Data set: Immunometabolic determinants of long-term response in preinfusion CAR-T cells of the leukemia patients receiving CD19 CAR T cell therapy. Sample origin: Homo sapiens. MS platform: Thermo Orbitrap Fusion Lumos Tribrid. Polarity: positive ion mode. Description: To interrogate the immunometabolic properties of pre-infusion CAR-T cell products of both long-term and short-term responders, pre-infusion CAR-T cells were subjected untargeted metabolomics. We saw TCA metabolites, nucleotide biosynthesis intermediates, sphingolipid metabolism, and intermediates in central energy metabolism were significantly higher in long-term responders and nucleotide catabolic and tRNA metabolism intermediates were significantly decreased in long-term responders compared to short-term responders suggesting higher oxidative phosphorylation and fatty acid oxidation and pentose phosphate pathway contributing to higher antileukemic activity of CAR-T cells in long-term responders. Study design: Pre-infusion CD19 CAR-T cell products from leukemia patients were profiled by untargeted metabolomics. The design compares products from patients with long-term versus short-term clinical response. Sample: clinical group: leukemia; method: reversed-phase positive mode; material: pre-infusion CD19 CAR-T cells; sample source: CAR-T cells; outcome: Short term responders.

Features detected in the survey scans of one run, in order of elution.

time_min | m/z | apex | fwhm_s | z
10.49 | 866.788 | 5.7e5 | 8 | -
10.49 | 780.230 | 4.9e5 | 6 | -
10.49 | 970.864 | 3.6e5 | 8 | 1
10.49 | 1072.307 | 3.4e5 | 12 | -
10.49 | 1016.758 | 2.5e5 | 17 | -
10.49 | 746.570 | 2.2e5 | 8 | -
10.49 | 835.604 | 1.7e5 | 5 | -
10.49 | 927.196 | 1.6e5 | 8 | -
10.50 | 128.082 | 1.6e6 | 2 | -
10.50 | 204.124 | 1.4e6 | 6 | -
10.50 | 177.114 | 1.3e6 | 33 | -
10.50 | 169.108 | 1.2e6 | 3 | -
10.50 | 170.092 | 1.0e6 | 2 | -
10.50 | 231.135 | 9.9e5 | 4 | -
10.50 | 139.098 | 9.2e5 | 2 | -
10.50 | 203.104 | 8.8e5 | 2 | -
10.50 | 229.120 | 8.3e5 | 2 | -
10.50 | 179.129 | 7.8e5 | 8 | -
10.50 | 167.093 | 7.6e5 | 48 | -
10.50 | 206.140 | 7.5e5 | 4 | -
10.50 | 195.088 | 7.4e5 | 3 | -
10.50 | 154.097 | 6.9e5 | 42 | -
10.50 | 123.067 | 6.8e5 | 3 | -
10.50 | 216.124 | 6.6e5 | 8 | -
10.50 | 189.114 | 6.6e5 | 32 | -
10.50 | 126.066 | 6.5e5 | 10 | -
10.50 | 242.115 | 6.4e5 | 3 | -
10.50 | 181.108 | 6.3e5 | 6 | -
10.50 | 243.135 | 6.0e5 | 6 | -
10.50 | 164.093 | 5.9e5 | 2 | -
10.50 | 164.118 | 5.9e5 | 7 | -
10.50 | 256.131 | 5.9e5 | 3 | -
10.50 | 215.104 | 5.9e5 | 4 | -
10.50 | 219.135 | 5.8e5 | 3 | -
10.50 | 209.103 | 5.6e5 | 4 | -
10.50 | 258.146 | 5.5e5 | 3 | -
10.50 | 245.151 | 5.2e5 | 4 | -
10.50 | 191.129 | 5.1e5 | 14 | -
10.50 | 193.108 | 5.0e5 | 6 | -
10.50 | 218.140 | 4.9e5 | 8 | -
10.50 | 194.140 | 4.8e5 | 4 | -
10.50 | 208.119 | 4.7e5 | 3 | -
10.50 | 180.124 | 4.7e5 | 7 | -
10.50 | 233.151 | 4.7e5 | 3 | -
10.50 | 270.146 | 4.6e5 | 4 | -
10.50 | 206.104 | 4.4e5 | 6 | -
10.50 | 194.104 | 4.3e5 | 3 | -
10.50 | 162.103 | 4.3e5 | 8 | -
10.50 | 241.120 | 3.8e5 | 5 | -
10.50 | 272.162 | 3.7e5 | 4 | -
10.50 | 244.131 | 3.7e5 | 5 | -
10.50 | 230.140 | 3.5e5 | 4 | -
10.50 | 233.115 | 3.5e5 | 3 | -
10.50 | 227.104 | 3.2e5 | 4 | -
10.50 | 236.114 | 3.2e5 | 4 | -
10.50 | 168.113 | 3.1e5 | 9 | -
10.50 | 257.151 | 3.1e5 | 4 | -
10.50 | 205.120 | 3.1e5 | 7 | -
10.50 | 183.124 | 2.9e5 | 8 | -
10.50 | 247.130 | 2.9e5 | 5 | -
10.50 | 203.129 | 2.8e5 | 7 | -
10.50 | 184.108 | 2.8e5 | 6 | -
10.50 | 133.076 | 2.7e5 | 11 | -
10.50 | 228.124 | 2.7e5 | 20 | -
10.50 | 255.135 | 2.6e5 | 4 | -
10.50 | 282.146 | 2.6e5 | 12 | -
10.50 | 220.156 | 2.6e5 | 8 | -
10.50 | 284.162 | 2.6e5 | 2 | -
10.50 | 222.135 | 2.6e5 | 9 | -
10.50 | 260.162 | 2.5e5 | 5 | -
10.50 | 181.145 | 2.5e5 | 9 | -
10.50 | 156.113 | 2.5e5 | 4 | -
10.50 | 166.109 | 2.5e5 | 5 | -
10.50 | 207.124 | 2.4e5 | 14 | -
10.50 | 247.167 | 2.2e5 | 6 | -
10.50 | 162.077 | 2.1e5 | 9 | -
10.50 | 232.119 | 2.0e5 | 7 | -
10.50 | 211.119 | 2.0e5 | 8 | -
10.50 | 155.093 | 1.9e5 | 12 | -
10.50 | 158.071 | 1.9e5 | 12 | -
10.50 | 245.115 | 1.9e5 | 15 | -
10.50 | 194.092 | 1.8e5 | 10 | -
10.50 | 182.092 | 1.7e5 | 27 | -
10.50 | 244.155 | 1.6e5 | 10 | -
10.53 | 779.231 | 1.0e6 | 7 | -
10.53 | 781.229 | 2.1e5 | 6 | -
10.55 | 637.306 | 9.5e5 | 3 | 1
10.55 | 654.332 | 7.6e5 | 3 | 1
10.55 | 911.810 | 5.6e5 | 6 | -
10.55 | 906.773 | 4.0e5 | 9 | -
10.55 | 966.629 | 3.4e5 | 4 | -
10.55 | 1226.807 | 3.0e5 | 4 | 1
10.55 | 120.011 | 2.9e5 | 4 | -
10.55 | 176.106 | 2.8e5 | 11 | -
10.55 | 227.219 | 2.6e5 | 12 | -
10.55 | 591.498 | 2.5e5 | 5 | -
10.55 | 160.074 | 2.2e5 | 11 | -
10.55 | 503.108 | 2.1e5 | 26 | -
10.55 | 781.389 | 2.1e5 | 6 | -
10.55 | 893.798 | 2.1e5 | 6 | -
10.55 | 549.488 | 1.7e5 | 7 | -
10.55 | 695.359 | 1.7e5 | 3 | -
10.55 | 927.841 | 1.7e5 | 13 | -
10.55 | 334.310 | 1.6e5 | 6 | -
10.56 | 123.079 | 1.4e6 | 4 | -
10.56 | 245.230 | 3.0e5 | 10 | -
10.56 | 142.061 | 1.9e5 | 39 | -
10.56 | 179.093 | 1.5e6 | 4 | -
10.56 | 138.102 | 1.5e6 | 5 | -
10.56 | 134.071 | 7.6e5 | 4 | -
10.56 | 200.093 | 6.7e5 | 4 | -
10.56 | 138.066 | 6.4e5 | 6 | -
10.56 | 165.077 | 5.9e5 | 4 | -
10.56 | 135.066 | 4.9e5 | 76 | -
10.56 | 120.056 | 4.8e5 | 4 | -
10.56 | 139.074 | 4.6e5 | 3 | -
10.56 | 214.109 | 4.3e5 | 7 | -
10.56 | 187.098 | 3.9e5 | 4 | -
10.56 | 270.261 | 3.9e5 | 31 | -
10.56 | 107.060 | 3.8e5 | 7 | -
10.56 | 220.119 | 3.6e5 | 7 | -
10.56 | 168.077 | 2.7e5 | 11 | -
10.56 | 146.071 | 2.2e5 | 18 | -
10.56 | 266.230 | 1.6e5 | 6 | -
10.57 | 148.087 | 6.8e5 | 4 | -
10.57 | 121.063 | 5.6e5 | 4 | -
10.57 | 135.079 | 4.1e5 | 4 | -
10.57 | 147.067 | 3.3e5 | 7 | -
10.57 | 173.082 | 3.2e5 | 5 | -
10.57 | 159.066 | 2.5e5 | 7 | -
10.57 | 162.090 | 2.2e5 | 5 | -
10.57 | 133.063 | 1.8e5 | 27 | -
10.58 | 867.790 | 2.1e5 | 7 | -
10.58 | 1211.817 | 1.8e5 | 5 | -
10.58 | 137.071 | 1.7e5 | 60 | -
10.59 | 885.751 | 4.9e5 | 4 | -
10.59 | 178.283 | 3.4e5 | 10 | -
10.59 | 897.750 | 3.0e5 | 5 | -
10.62 | 384.347 | 1.7e5 | 6 | -
10.63 | 415.342 | 1.4e6 | 3 | 1
10.63 | 338.342 | 9.1e5 | 6 | 1
10.63 | 450.379 | 6.2e5 | 3 | 1
10.63 | 341.305 | 4.1e5 | 4 | -
10.63 | 212.237 | 2.8e5 | 8 | -
10.63 | 1060.283 | 1.9e5 | 6 | -
10.63 | 937.745 | 1.8e5 | 7 | -
10.63 | 904.761 | 1.8e5 | 9 | -
10.63 | 433.352 | 1.7e5 | 4 | -
10.64 | 632.191 | 1.7e5 | 6 | -
10.66 | 138.102 | 1.4e6 | 6 | -
10.66 | 169.108 | 1.1e6 | 2 | -
10.66 | 170.092 | 8.9e5 | 2 | -
10.66 | 156.077 | 6.5e5 | 4 | -
10.66 | 242.115 | 5.3e5 | 2 | -
10.66 | 183.088 | 4.3e5 | 4 | -
10.66 | 125.082 | 4.1e5 | 7 | -
10.66 | 194.104 | 2.8e5 | 4 | -
10.66 | 144.077 | 2.7e5 | 3 | -
10.66 | 166.109 | 2.1e5 | 3 | -
10.66 | 207.124 | 1.9e5 | 8 | -
10.67 | 642.516 | 1.9e5 | 3 | -
10.69 | 124.052 | 4.3e5 | 5 | -
10.70 | 136.087 | 1.3e6 | 3 | -
10.70 | 577.519 | 1.2e6 | 4 | -
10.70 | 619.530 | 5.3e5 | 4 | 1
10.70 | 993.742 | 4.7e5 | 20 | -
10.70 | 907.777 | 2.9e5 | 4 | -
10.70 | 679.448 | 2.8e5 | 5 | -
10.70 | 423.384 | 2.7e5 | 4 | -
10.70 | 971.868 | 2.2e5 | 7 | -
10.70 | 884.786 | 2.1e5 | 14 | -
10.70 | 124.092 | 2.1e5 | 6 | -
10.70 | 598.490 | 1.9e5 | 2 | -
10.70 | 493.389 | 1.8e5 | 35 | -
10.70 | 883.772 | 1.7e5 | 10 | -
10.70 | 426.394 | 1.6e5 | 2 | -
10.70 | 594.518 | 1.6e5 | 4 | -
10.71 | 706.369 | 1.7e5 | 26 | -
10.73 | 865.785 | 7.4e5 | 15 | -
10.73 | 900.801 | 5.5e5 | 5 | -
10.73 | 603.535 | 5.5e5 | 6 | 1
10.73 | 578.523 | 5.1e5 | 4 | -
10.73 | 941.777 | 4.4e5 | 4 | 1
10.73 | 879.742 | 4.1e5 | 6 | -
10.73 | 551.504 | 3.9e5 | 4 | -
10.73 | 881.756 | 3.8e5 | 5 | 1
10.73 | 950.635 | 3.7e5 | 3 | 1
10.73 | 593.514 | 3.3e5 | 4 | -
10.73 | 554.463 | 3.0e5 | 2 | -
10.73 | 938.801 | 2.9e5 | 5 | 1
10.73 | 892.795 | 2.8e5 | 6 | -
10.73 | 908.788 | 2.8e5 | 4 | 1
10.73 | 605.550 | 2.7e5 | 8 | -
10.73 | 926.837 | 2.6e5 | 18 | 1
10.73 | 936.822 | 2.5e5 | 15 | 1
10.73 | 929.741 | 2.5e5 | 6 | 1
10.73 | 824.646 | 1.8e5 | 11 | -
10.73 | 949.210 | 1.8e5 | 6 | -
10.73 | 903.727 | 1.8e5 | 3 | -
10.73 | 873.759 | 1.8e5 | 5 | -
